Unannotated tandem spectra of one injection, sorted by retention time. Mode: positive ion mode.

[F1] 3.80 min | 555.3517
326.2053[100%]
229.1508[50%]
360.1895[32%]
230.1492[23%]
326.2524[19%]
327.2098[18%]
388.9020[17%]
166.0886[17%]
263.1404[16%]
365.1346[14%]
283.2010[14%]
131.0675[14%]
172.0866[13%]
110.0694[13%]
159.1027[12%]
395.0750[12%]
495.1693[12%]
311.1548[11%]

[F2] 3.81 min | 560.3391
263.1404[100%]
348.1850[77%]
360.1926[65%]
461.2778[59%]
462.2677[24%]
361.2036[23%]
448.2109[22%]
216.0537[18%]
102.0704[16%]
235.1082[16%]
133.0886[15%]
297.1533[15%]
223.1463[14%]
172.0905[14%]
245.1220[13%]
386.8755[13%]
131.0657[13%]
324.2415[12%]

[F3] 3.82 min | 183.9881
165.9766[100%]
108.0019[20%]
122.0041[17%]
166.9825[17%]
167.9724[12%]
130.0391[7%]
123.0112[6%]
138.9664[6%]
183.9880[4%]
103.0343[3%]

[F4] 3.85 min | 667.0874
622.0281[100%]
623.0264[14%]
540.0006[10%]
624.0315[2%]
477.9846[2%]

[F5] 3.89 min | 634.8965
133.0850[100%]
177.1111[43%]
222.1505[18%]
339.0925[16%]
164.0819[14%]
124.0779[14%]
263.1516[14%]
359.0258[14%]
444.1581[14%]
199.1178[13%]
466.9487[13%]
178.9941[13%]
592.1376[13%]
167.0782[12%]
559.0125[12%]
238.1649[12%]
505.1923[12%]
553.2330[11%]

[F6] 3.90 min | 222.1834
222.1841[100%]
149.0968[24%]
121.0992[11%]
107.0378[10%]
117.0721[9%]
192.0038[9%]
191.0798[8%]
137.0843[8%]
166.1161[7%]
185.0750[7%]
194.1471[6%]
193.1436[6%]
166.1400[6%]
204.0413[6%]

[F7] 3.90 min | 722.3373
245.1238[100%]
217.1316[68%]
360.1888[59%]
263.1326[52%]
136.0659[47%]
246.1332[34%]
261.1261[29%]
361.1873[26%]
363.1575[26%]
246.0972[22%]
494.8902[22%]
120.0770[21%]
580.2879[21%]
575.9192[20%]
284.1168[19%]
237.0795[18%]
116.0799[18%]
645.3636[18%]

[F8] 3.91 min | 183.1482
165.9761[100%]
122.0042[26%]
108.0036[24%]
130.0408[8%]
138.9643[8%]
166.9835[7%]
109.0092[7%]
122.0359[6%]
131.0346[6%]
124.0047[5%]
97.9844[5%]
114.9631[5%]
132.9939[5%]
111.0779[4%]
143.9928[3%]

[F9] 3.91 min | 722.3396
217.1308[100%]
245.1256[78%]
136.0750[73%]
363.1555[33%]
263.1400[23%]
361.1845[19%]
245.1901[18%]
461.2005[18%]
233.1205[18%]
432.0867[17%]
200.0916[17%]
172.0946[16%]
705.2418[16%]
360.2063[15%]
426.2002[15%]
173.0972[14%]
436.1329[14%]
233.1853[13%]

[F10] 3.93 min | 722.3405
217.1322[100%]
245.1282[96%]
360.1893[31%]
363.1595[29%]
136.0730[25%]
448.9437[15%]
357.0211[14%]
380.2154[13%]
116.0703[13%]
460.1999[12%]
622.0207[12%]
492.8448[11%]
345.1427[11%]
347.1665[11%]
389.0197[10%]
263.1341[10%]
263.2134[10%]
252.7957[10%]

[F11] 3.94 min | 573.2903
263.1417[100%]
360.1946[60%]
361.1920[15%]
326.1978[10%]
349.1543[10%]
367.6636[9%]
285.1230[8%]
212.1220[7%]
322.9247[7%]
161.0902[7%]
111.0688[6%]
271.0924[6%]
98.0572[6%]
264.1223[6%]
167.1014[6%]
497.2472[6%]
186.1108[5%]
259.0460[5%]

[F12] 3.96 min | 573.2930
263.1381[100%]
360.1879[68%]
361.1942[28%]
195.1108[20%]
167.1195[19%]
427.9931[15%]
326.2074[15%]
483.0374[15%]
226.0334[14%]
542.9568[14%]
366.7489[13%]
144.0399[13%]
326.1803[13%]
264.1464[12%]
277.1777[11%]
319.0785[11%]
342.0553[11%]
409.0508[11%]

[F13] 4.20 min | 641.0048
133.0843[100%]
177.1115[29%]
451.0256[21%]
602.0143[21%]
239.1518[18%]
145.0777[17%]
471.1937[17%]
157.0647[16%]
331.0532[16%]
364.2110[15%]
549.2515[14%]
468.7934[14%]
606.0866[14%]
486.1619[13%]
193.9152[13%]
236.9112[13%]
361.1488[12%]
545.2139[12%]

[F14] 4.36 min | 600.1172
133.0833[100%]
175.0965[33%]
168.1164[26%]
102.0707[23%]
254.1270[22%]
146.0916[21%]
518.5524[20%]
243.1488[18%]
177.1112[18%]
522.8713[17%]
510.1878[16%]
190.0860[16%]
427.1375[15%]
265.1799[15%]
349.1818[14%]
530.2577[14%]
437.2490[13%]
249.1115[13%]

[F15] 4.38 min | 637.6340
133.0832[100%]
177.1093[36%]
102.0660[31%]
199.1199[30%]
190.1250[30%]
328.1643[21%]
147.0410[19%]
229.1495[18%]
233.0565[17%]
265.1623[17%]
593.5635[17%]
279.8364[17%]
232.1287[16%]
144.0751[16%]
263.9345[15%]
602.0170[15%]
117.0910[15%]
435.2221[14%]

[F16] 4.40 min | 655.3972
177.1096[100%]
133.0878[36%]
146.0907[26%]
221.1375[19%]
111.0695[17%]
446.2212[16%]
219.1191[16%]
361.1713[16%]
415.2468[16%]
580.2819[15%]
124.0754[15%]
354.2220[14%]
353.2160[14%]
367.1078[13%]
144.0799[13%]
117.0896[13%]
199.1336[13%]
155.0981[13%]

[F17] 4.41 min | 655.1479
133.0853[100%]
177.1133[35%]
182.0642[28%]
309.1881[27%]
199.1248[26%]
199.0995[23%]
221.1419[23%]
166.0919[22%]
155.0984[22%]
157.0932[22%]
178.1113[22%]
124.0843[21%]
168.1090[21%]
188.1016[21%]
244.1657[20%]
283.1761[20%]
210.1178[19%]
539.7154[19%]

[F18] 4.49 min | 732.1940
133.0852[100%]
177.1176[34%]
221.1440[18%]
222.1355[15%]
682.9061[12%]
265.1615[11%]
161.1199[10%]
166.0856[8%]
118.0890[8%]
258.0689[8%]
236.0748[8%]
218.1005[8%]
179.1195[7%]
417.0299[7%]
489.9578[7%]
133.1143[7%]
503.3031[7%]
223.1565[7%]

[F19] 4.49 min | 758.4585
133.0847[100%]
177.1110[71%]
221.1443[44%]
115.0742[20%]
644.0206[17%]
155.0931[17%]
327.2062[15%]
525.2978[15%]
370.2455[13%]
223.1460[13%]
397.2347[13%]
294.6898[13%]
215.1299[12%]
393.2275[12%]
569.3257[12%]
117.0919[12%]
243.1494[12%]
144.0844[11%]

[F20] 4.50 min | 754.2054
177.1082[100%]
133.0821[54%]
157.0857[37%]
155.0938[36%]
168.1118[30%]
221.1396[29%]
643.9882[19%]
131.0650[17%]
287.1322[17%]
644.0200[17%]
117.0917[16%]
115.0739[16%]
199.1177[16%]
713.9661[14%]
166.0872[14%]
254.1441[12%]
195.1189[12%]
134.0848[12%]

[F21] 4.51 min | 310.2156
133.0642[100%]
211.1098[48%]
105.0700[15%]
134.0643[14%]
212.1144[6%]
133.1249[5%]
103.0571[4%]
294.1878[3%]
172.1138[3%]
236.8824[3%]
151.0752[3%]
168.0897[3%]
101.0607[3%]
208.0838[3%]
132.8413[3%]
214.1223[3%]
149.0613[3%]
216.1020[2%]

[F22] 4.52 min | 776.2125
177.1098[100%]
133.0842[92%]
210.1204[18%]
117.0892[15%]
189.1094[15%]
154.0904[15%]
102.0694[14%]
157.0846[14%]
265.1638[14%]
667.3818[14%]
120.0765[13%]
124.0741[12%]
309.1861[12%]
134.0871[12%]
101.0592[12%]
131.0696[11%]
531.3185[11%]
379.2198[11%]

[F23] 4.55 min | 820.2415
133.0856[100%]
221.1376[90%]
177.1100[41%]
622.0328[28%]
243.1486[26%]
265.1608[20%]
326.2125[19%]
146.0932[19%]
309.1853[18%]
154.0931[16%]
135.0856[15%]
622.1044[14%]
612.2914[14%]
196.0464[14%]
263.1327[14%]
305.1080[13%]
596.3622[13%]
155.0954[13%]

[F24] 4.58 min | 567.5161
133.0862[100%]
177.1140[85%]
146.0883[27%]
124.0792[24%]
111.0744[19%]
378.1724[17%]
404.0545[15%]
207.0559[15%]
305.1520[15%]
154.1068[15%]
175.0919[15%]
131.0678[14%]
174.0724[14%]
204.7691[14%]
516.2786[14%]
221.1304[14%]
338.6825[13%]
265.1618[13%]

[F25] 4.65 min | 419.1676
119.0460[100%]
137.0623[15%]
200.0407[15%]
185.1050[12%]
302.9357[12%]
227.1487[11%]
189.0943[11%]
221.0850[11%]
148.0749[11%]
214.0965[11%]
321.1358[10%]
248.1029[10%]
251.1091[10%]
357.1677[10%]
174.0214[10%]
175.0315[10%]
247.1252[10%]
341.2353[9%]

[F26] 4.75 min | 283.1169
119.0471[100%]
225.1943[23%]
98.9760[16%]
191.1432[15%]
209.1246[15%]
155.1244[14%]
135.0788[14%]
137.0907[13%]
120.0500[11%]
195.0001[10%]
190.9832[10%]
185.0130[10%]
109.0615[9%]
193.0733[9%]
212.0875[8%]
171.0914[8%]
222.0442[7%]
224.9497[7%]

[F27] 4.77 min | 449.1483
225.1946[100%]
337.0216[61%]
393.0794[39%]
226.1941[11%]
227.0470[7%]
163.0223[5%]
338.0240[5%]
176.1136[5%]
307.0175[4%]
175.0092[4%]
143.0791[4%]
152.0628[4%]
175.0647[4%]
225.1524[3%]
239.0439[3%]
143.1236[3%]
133.0645[3%]
151.0126[3%]

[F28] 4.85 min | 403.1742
119.0506[100%]
137.0547[13%]
105.0725[12%]
384.0684[11%]
265.1101[11%]
278.2573[10%]
152.0573[10%]
173.0014[10%]
218.1990[9%]
119.0026[9%]
147.0681[8%]
303.1131[8%]
249.1302[8%]
127.0947[8%]
120.0557[7%]
397.1523[7%]
169.0076[7%]
272.9744[7%]

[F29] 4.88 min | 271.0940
240.2313[100%]
129.0675[76%]
211.1459[28%]
241.2342[17%]
190.1560[17%]
155.0647[16%]
171.1158[16%]
187.1775[15%]
166.0298[13%]
197.0741[13%]
202.0730[12%]
195.1195[10%]
127.0793[10%]
227.0941[9%]
128.0633[5%]
127.0527[5%]

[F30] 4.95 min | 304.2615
222.1838[100%]
166.1196[21%]
221.1758[18%]
223.1859[16%]
304.2656[12%]
145.0508[5%]
241.2381[4%]
248.1961[4%]
221.2480[4%]
206.1564[4%]
118.9736[4%]
207.9637[3%]
210.0113[3%]
159.1167[3%]
177.1003[3%]
242.2216[3%]
240.2258[2%]
149.0946[2%]

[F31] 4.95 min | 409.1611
172.9591[100%]
390.1570[100%]
206.8993[93%]
285.0998[86%]
339.2332[86%]
391.9726[85%]
311.1576[84%]
269.1008[81%]
117.0713[72%]
203.1042[69%]
379.0400[69%]
243.1036[68%]
324.1525[68%]
175.0593[66%]
161.0044[63%]
339.1578[56%]
396.2131[55%]
168.1566[45%]

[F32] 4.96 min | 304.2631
222.1832[100%]
223.1908[27%]
221.1767[16%]
166.1195[14%]
241.2311[8%]
248.2023[7%]
206.1587[5%]
240.2275[4%]
114.0935[4%]
247.0551[4%]
181.9750[4%]
136.0549[4%]
145.0989[3%]
107.0484[3%]
182.0999[3%]
148.1136[3%]
246.1834[3%]
162.1255[3%]

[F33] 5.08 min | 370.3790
282.2738[100%]
353.3586[41%]
296.2960[28%]
251.1060[21%]
208.0984[20%]
270.9787[20%]
105.0748[19%]
140.9871[18%]
186.1303[18%]
197.1299[17%]
112.1012[16%]
328.9921[16%]
197.0596[15%]
283.2875[15%]
123.0380[14%]
267.0876[14%]
142.0914[12%]
129.0658[12%]

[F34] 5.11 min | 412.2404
353.2450[100%]
107.0490[17%]
240.2297[15%]
242.0040[14%]
198.0601[12%]
163.1095[11%]
135.0786[11%]
232.0476[10%]
354.2453[10%]
110.0960[10%]
212.8962[9%]
366.2619[9%]
226.2538[9%]
395.3253[9%]
252.1148[9%]
225.1509[8%]
180.0632[8%]
321.0719[8%]

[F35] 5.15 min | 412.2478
271.2249[100%]
272.2493[42%]
240.2331[39%]
272.2233[30%]
272.1579[24%]
156.0830[23%]
214.1018[22%]
353.2366[21%]
114.1122[18%]
153.0417[18%]
251.1426[18%]
164.0950[17%]
203.1233[16%]
232.0393[16%]
204.9245[15%]
312.2581[14%]
150.0593[13%]
367.3129[13%]

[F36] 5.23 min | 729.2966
729.3021[100%]
453.1734[77%]
367.1341[37%]
281.0953[34%]
386.1467[21%]
192.0719[19%]
227.1481[19%]
293.0578[19%]
155.0644[18%]
356.9967[18%]
287.0084[18%]
214.0130[17%]
315.1561[17%]
281.1755[16%]
727.0934[16%]
473.1883[16%]
376.1049[15%]
516.9551[15%]

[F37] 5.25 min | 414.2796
159.0813[100%]
315.1739[46%]
237.1286[31%]
160.0807[8%]
238.1307[6%]
199.9658[4%]
296.2015[4%]
117.0639[4%]
181.0558[4%]
316.1756[3%]
185.0809[3%]
260.0596[3%]
167.0858[3%]
141.0216[3%]
352.0016[3%]
355.1797[3%]
236.1107[3%]
239.1354[3%]

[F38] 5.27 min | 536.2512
214.1595[100%]
536.2487[65%]
476.2244[41%]
131.0899[28%]
356.1853[20%]
147.0467[16%]
184.8686[15%]
321.0985[15%]
416.2174[15%]
430.1513[15%]
215.1565[13%]
347.1338[13%]
220.1712[13%]
477.2133[13%]
239.1197[12%]
417.1967[12%]
292.1987[11%]
167.0801[11%]

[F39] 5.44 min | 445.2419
173.0816[100%]
155.0703[41%]
445.2404[22%]
217.1076[20%]
255.1586[17%]
155.0519[16%]
111.0451[14%]
345.1436[11%]
156.0688[10%]
387.0831[9%]
269.1478[9%]
101.0573[9%]
251.1258[8%]
174.0800[8%]
338.0565[8%]
237.1207[8%]
166.0683[7%]
157.1931[7%]

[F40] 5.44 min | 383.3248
130.0830[100%]
219.1735[67%]
383.3292[39%]
147.1093[34%]
120.0788[14%]
181.1009[13%]
193.1018[13%]
115.0512[12%]
263.0826[11%]
166.0879[11%]
268.1812[11%]
129.0990[11%]
362.2502[10%]
95.0299[10%]
310.3084[10%]
249.0119[9%]
148.1178[9%]
149.1030[9%]

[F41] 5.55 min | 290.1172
212.0700[100%]
290.1158[53%]
236.0547[14%]
230.1259[10%]
131.0285[8%]
165.9752[8%]
103.0563[7%]
145.0649[7%]
181.9921[7%]
168.0757[6%]
144.0413[6%]
167.9814[6%]
270.0432[6%]
212.0105[6%]
237.0654[6%]
125.0164[5%]
271.0443[5%]
135.0757[5%]

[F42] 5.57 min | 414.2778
237.1285[100%]
315.1750[36%]
238.1301[21%]
316.1790[11%]
105.0714[5%]
209.1349[5%]
100.1086[4%]
159.0788[3%]

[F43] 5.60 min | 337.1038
337.1012[100%]
103.0774[22%]
195.0998[10%]
272.2411[9%]
246.9150[9%]
178.9737[8%]
331.2174[8%]
144.0449[8%]
150.0650[7%]
156.0990[7%]
215.0221[7%]
119.0664[7%]
313.2092[7%]
168.0617[7%]
198.0175[6%]
239.1672[6%]
223.0398[6%]
105.0218[6%]

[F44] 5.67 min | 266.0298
224.0173[100%]
167.9892[66%]
166.9854[43%]
225.0221[25%]
148.0210[24%]
182.0098[20%]
190.0280[10%]
169.9878[10%]
191.0361[10%]
226.0149[7%]
122.0075[7%]
165.9745[6%]
179.9857[6%]
180.9799[5%]
168.9756[5%]
178.9978[5%]
194.1308[5%]
150.0278[5%]

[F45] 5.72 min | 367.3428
367.3387[100%]
308.2932[97%]
350.3125[36%]
307.3126[28%]
309.2981[20%]
114.0993[17%]
107.0884[16%]
109.0995[13%]
351.3142[10%]
219.2063[10%]
237.2202[9%]
317.1754[9%]
325.3162[9%]
241.0699[8%]
111.0791[7%]
222.0981[7%]
135.0726[7%]
287.8873[7%]

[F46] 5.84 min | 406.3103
307.2026[100%]
308.2076[24%]
229.1596[22%]
105.0716[16%]
187.1182[13%]
307.2586[13%]
223.1464[11%]
230.1655[11%]
323.2271[9%]
168.9981[8%]
173.0932[8%]
145.0587[8%]
290.1059[8%]
220.0749[8%]
249.1105[7%]
379.0630[7%]
175.1137[7%]
316.1374[7%]

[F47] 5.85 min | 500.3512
401.2445[100%]
402.2494[35%]
267.1386[34%]
251.1411[12%]
225.0936[12%]
173.0949[10%]
100.1092[8%]
268.1424[8%]
323.2007[7%]
403.2430[7%]
239.1410[5%]
252.1398[4%]
145.0610[4%]
252.1068[3%]
238.0926[3%]
353.2577[3%]
96.0836[3%]
212.0536[3%]

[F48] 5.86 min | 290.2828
249.1836[100%]
290.2806[63%]
198.2209[18%]
233.1506[13%]
250.1856[9%]
180.0995[8%]
217.1608[5%]
174.0580[4%]
249.1469[4%]
234.1542[4%]
161.0919[4%]
162.0969[4%]
201.1173[4%]
158.0907[4%]
249.1237[3%]
203.1094[3%]
188.1183[3%]
149.0245[3%]

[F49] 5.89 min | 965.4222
155.0711[100%]
241.1078[20%]
156.0739[11%]
259.1202[11%]
345.1539[10%]
327.1405[9%]
174.0860[5%]
173.0813[5%]
242.1065[4%]
641.7733[3%]
828.7421[3%]
469.3402[3%]
413.1739[3%]
322.2195[3%]
346.1561[2%]
449.2073[2%]
342.1661[2%]
349.1841[2%]

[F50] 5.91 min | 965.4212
155.0694[100%]
173.0808[28%]
241.1108[19%]
157.0592[19%]
259.1130[18%]
327.1391[17%]
431.1888[13%]
327.1757[11%]
251.1163[11%]
112.1048[10%]
924.0645[10%]
529.2756[9%]
381.0766[9%]
875.3483[9%]
155.1176[9%]
595.0781[9%]
216.0547[8%]
891.2040[8%]

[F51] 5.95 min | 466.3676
367.2621[100%]
368.2668[34%]
191.1453[20%]
199.1492[13%]
100.1088[12%]
121.1496[10%]
353.2665[10%]
296.2978[9%]
133.0849[9%]
129.0607[8%]
167.0878[8%]
464.1688[8%]
190.0546[8%]
240.2379[8%]
157.1026[7%]
272.0891[7%]
150.1034[6%]
282.2730[6%]

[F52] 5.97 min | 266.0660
167.9913[100%]
206.0945[12%]
181.0262[12%]
266.0656[10%]
166.9837[10%]
179.9876[9%]
107.0813[9%]
162.0366[9%]
172.1247[9%]
167.0083[8%]
168.9975[8%]
147.9380[5%]

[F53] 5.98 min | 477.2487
477.2495[100%]
433.2420[25%]
397.1858[12%]
434.2256[11%]
313.2879[11%]
398.2486[10%]
475.3970[8%]
354.3620[8%]
267.1300[8%]
197.0440[8%]
348.2285[8%]
113.9943[8%]
215.0152[8%]
448.3921[7%]
303.1729[7%]
359.0852[7%]
436.2535[7%]
309.1967[6%]

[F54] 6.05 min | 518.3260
353.2451[100%]
354.2485[26%]
203.1427[19%]
166.0873[14%]
297.1839[9%]
120.0806[9%]
191.1441[7%]
204.1479[4%]
355.2515[3%]
175.1154[3%]
135.0796[3%]
283.1657[2%]
375.1155[2%]

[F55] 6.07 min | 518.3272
353.2472[100%]
354.2482[45%]
297.1761[19%]
203.1422[17%]
191.1409[10%]
296.1994[6%]
120.0750[6%]
241.1137[5%]
125.0896[5%]
149.0399[4%]
283.1225[4%]
147.0767[4%]
192.1481[4%]
155.0154[4%]
159.0950[4%]
276.0114[4%]
126.0398[4%]
210.1342[4%]

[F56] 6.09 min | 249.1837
193.1209[100%]
249.1850[28%]
194.1273[11%]
175.1106[10%]
137.0561[8%]
159.0759[6%]
190.0363[5%]
176.1234[5%]
222.1021[5%]
205.1497[5%]
177.0004[5%]
117.0666[5%]
134.0506[5%]
193.1837[5%]
107.0615[4%]
150.0848[4%]
196.1018[4%]
131.0146[4%]

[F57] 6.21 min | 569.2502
155.0692[100%]
173.0803[28%]
241.1063[26%]
259.1170[22%]
345.1559[16%]
346.1615[10%]
431.1924[6%]
105.0646[5%]
277.1320[5%]
260.1158[5%]
499.2187[5%]
157.0735[5%]
155.1049[5%]
511.2419[4%]
378.0879[4%]
422.2961[4%]
409.2999[4%]
485.1958[4%]

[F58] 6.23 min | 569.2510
155.0682[100%]
173.0790[33%]
431.1857[20%]
345.1533[17%]
241.1016[13%]
327.1895[9%]
332.1566[9%]
484.7330[9%]
156.0695[9%]
157.0652[8%]
363.1541[7%]
567.2053[7%]
502.2577[7%]
327.1437[7%]
229.0111[7%]
529.1672[6%]
244.2863[6%]
294.2470[6%]

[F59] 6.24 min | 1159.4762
1159.4830[100%]
155.0709[45%]
467.2042[22%]
366.1334[17%]
241.1135[17%]
517.2104[15%]
886.6149[14%]
575.8906[14%]
820.6970[12%]
397.2472[12%]
815.3815[12%]
636.3480[11%]
885.3536[11%]
306.1510[11%]
417.1770[11%]
238.1624[10%]
529.2626[10%]
317.1531[10%]

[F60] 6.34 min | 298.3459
298.3421[100%]
186.2197[22%]
158.1898[5%]
253.1934[4%]
160.1172[4%]
182.1049[4%]
136.1092[4%]
165.0744[3%]
266.1390[3%]
195.0632[3%]
230.0602[3%]
284.0448[3%]
137.1298[3%]
264.0843[2%]
187.1116[2%]

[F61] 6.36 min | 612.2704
155.0711[100%]
241.1057[29%]
173.0828[13%]
259.1166[10%]
156.0724[9%]
277.1266[8%]
191.0933[5%]
345.1452[5%]
431.1865[4%]
216.9075[4%]
174.0774[3%]
215.0811[3%]
580.7383[3%]
157.0623[3%]
250.0995[3%]
518.2585[2%]
213.0537[2%]
431.1394[2%]

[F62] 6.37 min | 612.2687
155.0704[100%]
241.1083[25%]
345.1546[24%]
327.1351[16%]
173.0794[16%]
237.0919[11%]
348.2656[10%]
191.0920[9%]
259.1198[9%]
610.2255[8%]
113.9253[8%]
339.1801[7%]
181.1031[7%]
156.0734[7%]
169.0840[7%]
301.2187[7%]
413.1779[6%]
311.2033[6%]

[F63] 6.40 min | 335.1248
223.1103[100%]
145.0652[14%]
224.1082[13%]
301.1584[12%]
145.0489[10%]
245.1100[10%]
123.0798[10%]
201.1788[10%]
223.0713[10%]
146.0701[9%]
181.0725[9%]
107.0872[9%]
180.0912[8%]
332.2509[7%]
171.1125[7%]
333.2333[7%]
235.1606[7%]
204.0853[7%]

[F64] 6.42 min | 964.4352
155.0707[100%]
241.1070[43%]
327.1445[17%]
539.2042[12%]
367.1275[11%]
259.1181[11%]
625.2609[11%]
345.1503[9%]
413.1880[9%]
173.0833[8%]
499.2223[8%]
155.1176[7%]
328.1623[6%]
711.2778[6%]
156.0722[6%]
242.0677[6%]
404.3017[5%]
626.3705[5%]

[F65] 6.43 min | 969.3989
969.3964[100%]
692.4247[34%]
539.2044[16%]
693.4153[13%]
625.2541[12%]
884.3759[9%]
367.1335[9%]
473.2695[8%]
797.3337[8%]
883.3649[8%]
354.2329[8%]
452.7520[8%]
453.1625[7%]
712.3207[7%]
885.3569[7%]
711.2902[6%]
781.1245[6%]
773.3696[5%]

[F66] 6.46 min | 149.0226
121.0288[100%]
149.0213[88%]
122.0429[14%]

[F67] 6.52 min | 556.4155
457.3134[100%]
458.3163[26%]
217.1603[22%]
100.1118[20%]
267.1353[13%]
401.2509[13%]
380.2661[12%]
323.2011[12%]
177.1277[11%]
253.1269[10%]
307.2084[10%]
459.3196[8%]
281.1910[7%]
173.1559[7%]
402.2401[6%]
225.0873[5%]
379.2647[5%]
226.0983[5%]

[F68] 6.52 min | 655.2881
553.3045[100%]
155.0682[76%]
241.1068[42%]
554.3104[40%]
652.4132[37%]
475.2590[28%]
653.4157[28%]
355.2012[24%]
211.1146[23%]
228.2290[21%]
225.1207[21%]
436.1675[21%]
259.1185[20%]
237.1387[20%]
397.2237[19%]
369.1796[19%]
599.2523[19%]
385.1631[18%]

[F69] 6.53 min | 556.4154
457.3103[100%]
458.3152[45%]
100.1108[24%]
267.1401[24%]
307.2061[17%]
556.4157[16%]
281.1952[16%]
379.2684[14%]
217.1599[11%]
308.2130[11%]
401.2506[10%]
459.3196[10%]
323.1994[9%]
268.1414[8%]
121.0630[8%]
253.1269[6%]
203.1444[6%]
177.1278[6%]

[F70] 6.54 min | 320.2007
105.0705[100%]
180.0699[21%]
171.0626[18%]
225.1280[12%]
106.0719[8%]
226.1330[5%]
123.1182[5%]
318.3177[4%]
180.0354[4%]
107.0808[4%]
266.1136[4%]
149.1825[4%]
273.2603[4%]
271.0276[4%]
287.1456[4%]
165.1217[3%]
234.0667[3%]
120.0889[3%]

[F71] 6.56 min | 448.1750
448.1745[100%]
404.1800[75%]
405.1872[10%]
135.1203[8%]
183.1074[8%]
210.9693[7%]
239.1398[7%]
253.1980[6%]
267.1461[6%]
141.0822[6%]
283.0525[6%]
387.1398[6%]
317.1786[6%]
135.0784[5%]
147.1155[5%]
106.0577[5%]
302.1171[5%]
203.0024[5%]

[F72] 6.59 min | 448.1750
448.1772[100%]
404.1830[45%]
405.1933[10%]
303.1873[5%]
274.0569[5%]
143.0720[4%]
183.9845[4%]
215.0976[4%]
191.1452[4%]
302.1034[4%]
209.1285[4%]
158.0137[3%]
272.1490[3%]
359.1362[3%]
288.2069[3%]
310.2161[3%]
226.0601[3%]
211.0627[3%]

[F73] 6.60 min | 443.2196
155.0169[100%]
272.0574[43%]
156.0183[20%]
119.0596[18%]
382.2019[13%]
228.0714[8%]
157.0141[6%]
272.1447[6%]
274.0600[6%]
254.1904[5%]
273.0609[5%]
137.1447[5%]
247.9868[5%]
382.1606[5%]
383.2070[5%]
175.1110[5%]
265.0215[5%]
215.0887[5%]

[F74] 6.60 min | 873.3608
448.1753[100%]
449.1769[22%]
404.1867[11%]
450.1756[8%]
405.1906[2%]

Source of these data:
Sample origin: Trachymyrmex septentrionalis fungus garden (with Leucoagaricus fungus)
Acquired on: maXis
Health: healthy
Method: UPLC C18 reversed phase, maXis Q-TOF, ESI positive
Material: fungus garden
Extract: dichloromethane-methanol 2:1
Setting: Georgia (colony collection site)
Latitude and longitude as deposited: 33.01 N, 81.90 W
Dataset: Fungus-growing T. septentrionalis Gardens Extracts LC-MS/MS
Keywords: Trachymyrmex septentrionalis
Accession: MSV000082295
